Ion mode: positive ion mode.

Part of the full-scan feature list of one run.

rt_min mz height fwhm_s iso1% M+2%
6.17 101.512 2.7e1 14 - -
6.19 186.969 6.5e1 9 - -
6.22 207.075 2.5e1 10 - -
6.24 111.023 8.7e1 7 - -
6.24 112.021 3.1e1 4 - -
6.26 100.962 2.1e1 8 - -
6.29 140.997 6.1e1 26 - -
6.29 154.971 3.6e1 41 - -
6.33 112.018 2.1e1 5 - -
6.36 135.977 2.2e1 28 - -
6.39 125.969 3.5e1 31 - -
6.39 185.932 2.0e1 8 - -
6.41 100.965 2.0e1 5 - -
6.43 141.963 4.7e1 24 - -
6.44 140.959 4.6e1 7 - -
6.46 139.992 4.8e1 147 - -
6.48 113.966 5.4e1 23 - -
6.56 114.973 2.0e1 6 - -
6.58 158.966 9.5e1 293 - -
6.68 154.971 3.1e1 28 - -
6.70 135.975 2.1e1 24 - -
6.75 182.969 2.8e1 15 - -
6.85 142.995 2.4e1 49 - -
6.87 187.931 2.4e1 9 - -
6.89 182.965 2.0e1 6 - -
6.95 145.960 5.9e1 20 - -
6.97 125.970 3.6e1 26 - -
6.99 185.928 2.1e1 11 - -
6.99 135.973 2.1e1 21 - -
7.01 111.021 7.9e1 19 - -
7.01 112.020 3.4e1 5 - -
7.04 130.970 2.1e1 17 - -
7.04 112.017 2.0e1 10 - -
7.07 141.961 4.8e1 14 - -
7.11 141.965 4.3e1 6 - -
7.12 140.956 5.6e1 109 - -
7.14 184.991 6.9e1 169 15 -
7.19 115.968 1.9e2 571 - -
7.19 147.951 2.0e1 13 - -
7.19 108.964 2.0e1 7 - -
